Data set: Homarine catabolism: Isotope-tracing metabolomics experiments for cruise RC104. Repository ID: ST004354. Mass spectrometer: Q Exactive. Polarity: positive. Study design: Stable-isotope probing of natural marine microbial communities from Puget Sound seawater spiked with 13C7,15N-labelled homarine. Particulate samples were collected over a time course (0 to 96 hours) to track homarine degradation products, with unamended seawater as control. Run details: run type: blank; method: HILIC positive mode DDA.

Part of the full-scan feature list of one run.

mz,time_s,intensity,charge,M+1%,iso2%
394.3523,349,5.7e3,-,-,-
378.8731,350,6.6e3,-,-,-
83.0749,350,5.7e3,-,-,-
197.1284,352,1.0e4,-,-,-
227.1541,352,6.9e3,-,-,-
144.1019,352,6.3e3,-,-,-
284.2945,352,5.6e3,-,-,-
98.0798,352,5.3e3,-,-,-
124.1032,352,4.8e3,-,-,-
362.8992,353,1.1e4,-,-,-
140.0107,353,9.7e3,-,-,-
155.1178,353,6.5e3,-,-,-
163.0753,353,5.9e3,-,-,-
191.9606,354,1.3e4,-,-,-
121.0887,354,6.6e3,-,-,-
101.0827,356,1.1e4,-,-,-
182.0811,357,8.4e3,-,-,-
172.1695,357,7.9e3,-,-,-
209.1030,357,7.2e3,-,-,-
278.2023,357,5.9e3,-,-,-
83.2571,357,5.6e3,-,-,-
138.0913,357,5.0e3,-,-,-
156.1131,359,1.0e4,-,-,-
111.0394,359,8.5e3,-,-,-
229.0681,359,5.9e3,-,-,-
371.3629,359,5.2e3,-,-,-
195.1227,360,1.6e4,-,-,-
93.0344,360,5.7e3,-,-,-
209.1648,360,5.1e3,-,-,-
264.1592,360,5.1e3,-,-,-
219.0473,360,5.0e3,-,-,-
259.1650,362,1.9e4,-,-,-
384.4026,362,1.4e4,-,-,-
143.0654,362,1.1e4,-,-,-
262.1436,362,8.8e3,-,-,-
385.3614,362,7.9e3,-,-,-
212.1644,362,6.0e3,-,-,-
347.3053,362,5.3e3,-,-,-
289.1755,362,5.1e3,-,-,-
151.1230,362,4.8e3,-,-,-
140.0818,363,5.7e3,-,-,-
228.1229,363,5.5e3,-,-,-
420.0056,363,4.8e3,-,-,-
184.0941,365,9.3e3,-,-,-
400.2438,365,8.0e3,-,-,-
240.2320,365,6.5e3,-,-,-
318.3000,365,5.6e3,-,-,-
206.1903,365,5.3e3,-,-,-
194.1540,365,5.3e3,-,-,-
213.1466,366,8.5e3,-,-,-
344.2986,366,6.8e3,-,-,-
261.1431,366,6.7e3,-,-,-
270.9603,366,5.2e3,-,-,-
334.0018,366,4.7e3,-,-,-
144.0687,368,3.3e4,-,-,-
355.3679,368,1.3e4,-,-,-
324.2166,368,1.0e4,-,-,-
247.1650,368,7.4e3,-,-,-
353.3523,368,5.4e3,-,-,-
268.1540,369,5.6e3,-,-,-
323.2690,369,5.2e3,-,-,-
204.1286,369,5.2e3,-,-,-
142.0800,371,2.9e4,-,-,-
125.0823,371,5.0e3,-,-,-
203.0913,371,4.9e3,-,-,-
144.0750,372,2.1e4,-,-,-
134.1176,372,1.9e4,-,-,-
156.1383,372,6.6e3,-,-,-
196.0803,372,5.4e3,-,-,-
139.0866,372,5.0e3,-,-,-
234.1334,372,4.8e3,-,-,-
319.0544,374,2.6e4,-,-,-
489.0095,374,6.9e3,-,-,-
187.1263,375,6.9e3,-,-,-
139.0726,375,6.4e3,-,-,-
125.0903,377,6.3e3,-,-,-
240.1452,378,1.4e4,-,-,-
294.2061,378,5.7e3,-,-,-
358.2010,378,5.0e3,-,-,-
398.3738,380,3.1e4,-,-,-
316.1880,380,9.2e3,-,-,-
332.8618,380,8.3e3,-,-,-
97.0652,380,5.8e3,-,-,-
274.1217,381,1.9e4,-,-,-
124.0758,381,7.3e3,-,-,-
176.1069,381,6.4e3,-,-,-
150.0266,381,6.1e3,-,-,-
129.0659,381,5.9e3,-,-,-
202.1801,381,5.7e3,-,-,-
63.0446,381,5.1e3,-,-,-
185.1648,381,5.0e3,-,-,-
244.1177,381,4.8e3,-,-,-
62.0374,383,1.4e4,-,-,-
189.0733,383,8.4e3,-,-,-
178.0610,383,7.3e3,-,-,-
83.0559,384,1.3e4,-,-,-
263.8583,384,6.5e3,-,-,-
141.9545,384,5.7e3,-,-,-
709.5138,384,5.0e3,-,-,-
195.0877,385,1.7e4,-,-,-
